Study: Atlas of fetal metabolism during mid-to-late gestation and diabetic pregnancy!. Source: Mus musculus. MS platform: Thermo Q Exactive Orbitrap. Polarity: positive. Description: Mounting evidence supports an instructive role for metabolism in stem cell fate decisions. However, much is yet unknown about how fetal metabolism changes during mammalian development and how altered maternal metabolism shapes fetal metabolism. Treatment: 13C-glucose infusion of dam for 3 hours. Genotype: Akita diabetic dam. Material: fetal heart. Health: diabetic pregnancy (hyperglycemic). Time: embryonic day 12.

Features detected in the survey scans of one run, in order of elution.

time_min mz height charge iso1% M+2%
8.46 347.0243 3.0e4 - - -
8.46 195.0424 2.6e4 - - -
8.46 384.0559 2.6e4 - - -
8.46 445.1121 2.2e4 - - -
8.46 171.1377 2.2e4 - - -
8.46 172.0717 2.2e4 - - -
8.46 249.9985 2.1e4 - - -
8.46 325.1121 2.1e4 - - -
8.46 182.0448 2.1e4 - - -
8.46 309.0939 1.9e4 - - -
8.46 320.1357 1.9e4 - - -
8.46 558.0603 1.8e4 - - -
8.46 244.1174 1.4e4 - - -
8.46 384.2201 1.1e4 - - -
8.46 185.1535 9.9e3 - - -
8.51 819.1235 1.6e5 1 34 -
8.51 192.0322 1.2e5 - - -
8.51 630.0702 1.2e5 1 30 -
8.51 445.0601 8.9e4 - - -
8.51 342.0690 6.5e4 - - -
8.51 634.1134 5.6e4 - - -
8.51 213.0400 5.6e4 - - -
8.51 290.0198 5.1e4 - - -
8.51 260.0527 5.0e4 - - -
8.51 536.0784 4.7e4 - - -
8.51 317.0643 4.6e4 - - -
8.51 841.1055 4.6e4 - - -
8.51 281.2663 3.9e4 - - -
8.51 343.1228 3.9e4 - - -
8.51 315.1059 3.6e4 - - -
8.51 631.1345 3.0e4 - - -
8.51 422.0354 2.7e4 - - -
8.51 613.1041 2.7e4 - - -
8.51 652.0523 2.3e4 - - -
8.51 237.9960 2.2e4 - - -
8.51 195.0163 1.4e4 - - -
8.51 176.0664 1.4e4 - - -
8.51 255.0640 1.3e4 - - -
8.51 184.1108 1.0e4 - - -
8.56 204.0864 2.1e5 - - -
8.56 272.0872 1.4e5 1 14 -
8.56 212.1055 1.4e5 - - -
8.56 615.1535 1.2e5 1 24 -
8.56 191.0661 1.2e5 - - -
8.56 256.1651 1.1e5 - - -
8.56 212.0124 8.9e4 - - -
8.56 212.0533 7.2e4 - - -
8.56 212.1088 7.0e4 - - -
8.56 614.1079 6.5e4 - - -
8.56 171.0051 6.5e4 - - -
8.56 300.0379 5.8e4 - - -
8.56 212.1358 4.5e4 - - -
8.56 450.1267 4.3e4 - - -
8.56 188.0317 3.9e4 - - -
8.56 212.0084 3.4e4 - - -
8.56 212.0695 3.0e4 - - -
8.56 180.0867 3.0e4 - - -
8.56 515.1473 2.9e4 - - -
8.56 280.0343 2.8e4 - - -
8.56 138.0549 2.8e4 - - -
8.56 290.0977 2.5e4 - - -
8.56 282.0275 1.8e4 - - -
8.56 191.1104 1.8e4 - - -
8.56 618.1630 1.7e4 - - -
8.56 467.1533 1.6e4 - - -
8.56 211.8492 1.2e4 - - -
8.56 284.1336 1.1e4 - - -
8.56 190.1436 9.2e3 - - -
8.62 428.0360 1.3e5 1 12 -
8.62 212.1760 8.0e4 - - -
8.62 235.0922 7.4e4 - - -
8.62 262.1028 6.8e4 - - -
8.62 212.0738 6.1e4 - - -
8.62 212.1152 5.3e4 - - -
8.62 263.0077 3.4e4 - - -
8.62 175.0825 2.4e4 - - -
8.62 262.0684 2.1e4 - - -
8.62 234.1081 2.0e4 - - -
8.62 212.1489 1.9e4 - - -
8.62 223.0919 1.5e4 - - -
8.62 177.0545 1.3e4 - - -
8.62 104.0592 1.2e4 - - -
8.62 290.2683 1.0e4 - - -
8.67 212.1275 1.8e5 - - -
8.67 749.1069 1.2e5 1 28 -
8.67 401.1492 8.9e4 - - -
8.67 375.0433 6.6e4 - - -
8.67 382.1337 6.0e4 - - -
8.67 561.1963 5.5e4 1 43 -
8.67 771.0886 3.8e4 - - -
8.67 184.0079 3.6e4 - - -
8.67 611.2316 2.7e4 - - -
8.67 401.2473 2.1e4 - - -
8.67 169.0242 2.0e4 - - -
8.67 323.1807 1.5e4 - - -
8.67 296.0973 1.5e4 - - -
8.67 567.2161 1.5e4 - - -
8.73 212.0147 8.3e4 - - -
8.73 422.1235 6.8e4 - - -
8.73 494.0805 6.0e4 - - -
8.73 142.0454 4.5e4 - - -
8.73 890.1263 4.1e4 - - -
8.73 241.0486 2.7e4 - - -
8.73 142.0198 2.6e4 - - -
8.73 142.0323 2.3e4 - - -
8.73 142.0712 2.3e4 - - -
8.73 275.1709 2.3e4 - - -
8.73 215.1023 1.9e4 - - -
8.73 569.0549 1.8e4 - - -
8.73 912.1071 1.6e4 - - -
8.73 312.1753 1.3e4 - - -
8.73 103.0870 9.8e3 - - -
8.73 394.1888 9.7e3 - - -
8.78 325.0918 1.3e5 1 9 -
8.78 706.1015 3.7e4 - - -
8.78 319.1606 3.1e4 - - -
8.78 261.1548 2.5e4 - - -
8.78 289.1616 2.4e4 - - -
8.78 143.0234 1.7e4 - - -
8.78 81.0453 1.2e4 - - -
8.78 158.1650 9.2e3 - - -
8.83 276.1550 1.8e5 1 14 -
8.83 446.0459 1.6e5 - - -
8.83 565.0828 1.3e5 - - -
8.83 232.1401 1.2e5 1 9 15
8.83 268.1023 6.3e4 - - -
8.83 587.0666 5.9e4 - - -
8.83 221.0767 4.9e4 - - -
8.83 494.1323 4.8e4 - - -
8.83 212.1791 4.7e4 - - -
8.83 220.0033 4.4e4 - - -
8.83 299.3051 4.3e4 - - -
8.83 142.0073 4.2e4 - - -
8.83 141.9818 4.1e4 - - -
8.83 468.0287 3.8e4 - - -
8.83 343.0116 3.7e4 - - -
8.83 246.0487 3.1e4 - - -
8.83 728.0832 2.8e4 - - -
8.83 136.0968 2.6e4 - - -
8.83 466.0200 2.4e4 - - -
8.83 220.9992 2.2e4 - - -
8.83 312.1311 2.0e4 - - -
8.83 231.0264 2.0e4 - - -
8.83 205.0223 1.9e4 - - -
8.83 245.0893 1.9e4 - - -
8.83 635.1509 1.8e4 - - -
8.83 362.0182 1.4e4 - - -
8.83 431.0904 1.1e4 - - -
8.83 146.1175 1.0e4 - - -
8.83 113.0600 9.2e3 - - -
8.83 333.1683 8.8e3 - - -
8.88 217.1544 1.2e5 1 9 -
8.88 327.0083 1.0e5 - - -
8.88 205.0348 9.3e4 - - -
8.88 349.0537 6.9e4 - - -
8.88 204.1343 4.7e4 - - -
8.88 293.0838 3.5e4 - - -
8.88 142.0439 3.5e4 - - -
8.88 179.9821 3.3e4 - - -
8.88 262.0260 2.9e4 - - -
8.88 516.1150 2.6e4 - - -
8.88 333.0591 2.6e4 - - -
8.88 490.0725 2.4e4 - - -
8.88 462.0098 2.1e4 - - -
8.88 364.9936 2.0e4 - - -
8.88 290.0841 2.0e4 - - -
8.88 248.0873 1.8e4 - - -
8.88 348.9905 1.6e4 - - -
8.88 342.9736 1.5e4 - - -
8.88 347.0735 1.4e4 - - -
8.88 326.9966 1.3e4 - - -
8.88 137.0456 1.1e4 - - -
8.88 242.1576 1.0e4 - - -
8.88 99.0557 1.0e4 - - -
8.88 151.0865 9.5e3 - - -
8.88 145.9854 9.0e3 - - -
8.88 129.0910 7.9e3 - - -
8.94 185.9901 1.1e5 - - -
8.94 335.0731 7.4e4 - - -
8.94 375.0953 6.4e4 - - -
8.94 184.0241 5.8e4 - - -
8.94 183.1492 3.1e4 - - -
8.94 465.0774 2.6e4 - - -
8.94 248.0525 2.2e4 - - -
8.94 372.0450 2.2e4 - - -
8.94 213.0154 1.9e4 - - -
8.94 173.1648 1.8e4 - - -
8.94 200.0189 1.7e4 - - -
8.94 120.9663 1.7e4 - - -
8.94 476.0923 1.7e4 - - -
8.94 201.9642 1.4e4 - - -
8.94 608.2385 1.0e4 - - -
8.94 112.0760 8.3e3 - - -
9.00 338.0852 1.5e5 1 11 -
9.00 324.0585 1.0e5 1 10 -
9.00 522.2021 7.2e4 1 20 -
9.00 161.1283 6.7e4 - - -
9.00 527.1573 4.1e4 - - -
9.00 445.1641 3.4e4 - - -
9.00 262.1388 3.1e4 - - -
